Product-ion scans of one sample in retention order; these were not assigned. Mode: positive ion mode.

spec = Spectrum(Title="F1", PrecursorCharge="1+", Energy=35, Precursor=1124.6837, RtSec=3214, x=[1106.6855, 1105.8324, 1096.7721, 1066.6061, 1065.5645, 1038.6566, 995.5825], int=[255, 56, 40, 1000, 235, 39, 77])

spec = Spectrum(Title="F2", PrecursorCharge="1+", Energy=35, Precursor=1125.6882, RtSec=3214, x=[1107.6914, 1106.6511, 1097.8247, 1067.6870, 1066.7849, 1066.0419, 1039.5736, 1038.6285, 996.6758, 995.6366], int=[310, 201, 46, 1000, 927, 192, 40, 33, 65, 87])

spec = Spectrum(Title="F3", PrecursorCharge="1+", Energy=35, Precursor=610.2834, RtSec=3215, x=[592.2835, 578.2662, 577.3172, 549.3072, 449.2309, 448.1987, 436.0940, 398.3031, 397.2716, 368.2174, 366.3115, 365.2531, 236.2058, 195.1265, 174.0740], int=[35, 97, 237, 119, 231, 988, 153, 266, 1000, 120, 42, 118, 97, 163, 35])

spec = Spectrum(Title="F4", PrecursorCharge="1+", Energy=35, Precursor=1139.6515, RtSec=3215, x=[1121.6205, 1111.7186, 1081.5765, 1053.6895, 1010.5568], int=[388, 30, 1000, 34, 36])

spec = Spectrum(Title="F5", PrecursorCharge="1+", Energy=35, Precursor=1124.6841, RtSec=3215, x=[1106.5905, 1105.6177, 1096.6322, 1066.6492, 1065.6733, 1038.6600, 995.5930, 994.5930], int=[262, 178, 39, 1000, 820, 40, 63, 63])

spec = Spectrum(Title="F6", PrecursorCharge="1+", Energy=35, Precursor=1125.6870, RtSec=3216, x=[1107.7786, 1106.7736, 1097.6421, 1067.5897, 1066.5640, 1039.7665, 996.6927, 995.7313], int=[271, 93, 35, 1000, 375, 33, 55, 38])

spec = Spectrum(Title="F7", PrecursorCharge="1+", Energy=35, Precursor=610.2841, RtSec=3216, x=[592.2988, 578.3698, 577.2624, 549.3433, 449.3237, 448.2327, 437.2354, 436.1208, 434.1720, 398.2887, 397.2797, 368.1571, 366.2089, 365.2338, 236.1487, 195.1519], int=[31, 86, 231, 88, 225, 1000, 40, 144, 32, 240, 953, 117, 49, 118, 67, 160])

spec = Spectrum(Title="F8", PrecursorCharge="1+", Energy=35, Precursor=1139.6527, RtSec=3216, x=[1121.6228, 1111.6260, 1081.5762, 1010.6289], int=[378, 33, 1000, 32])

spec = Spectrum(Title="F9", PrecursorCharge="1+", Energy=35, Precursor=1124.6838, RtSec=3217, x=[1106.6481, 1105.6641, 1096.6202, 1066.6155, 1065.6152, 1038.6874, 995.5941, 994.5928], int=[233, 173, 37, 1000, 846, 32, 77, 67])

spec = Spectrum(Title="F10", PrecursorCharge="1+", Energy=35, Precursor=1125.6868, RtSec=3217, x=[1107.6606, 1106.6526, 1097.7280, 1067.6644, 1066.8497, 1066.0657, 1039.6683, 996.6504, 995.5325], int=[311, 125, 36, 1000, 718, 126, 39, 84, 44])

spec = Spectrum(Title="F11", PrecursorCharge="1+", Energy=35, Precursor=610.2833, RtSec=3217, x=[592.2769, 578.3626, 577.3127, 549.3702, 449.2368, 448.1861, 437.2535, 436.1209, 434.2480, 398.2936, 397.3008, 368.2056, 366.2200, 365.2130, 236.2233, 195.1139], int=[34, 77, 240, 92, 216, 1000, 33, 150, 32, 209, 968, 109, 46, 115, 67, 142])

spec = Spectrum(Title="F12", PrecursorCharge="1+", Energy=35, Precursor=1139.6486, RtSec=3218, x=[1121.5641, 1081.5342, 1010.5687], int=[416, 1000, 37])

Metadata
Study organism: Brassica oleracea var. capitata
Instrument: LTQ-FT (Thermo Fisher Scientific)
Run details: organism: Brassica oleracea var. capitata; cultivar: T-767; tissue: leaf
Dataset: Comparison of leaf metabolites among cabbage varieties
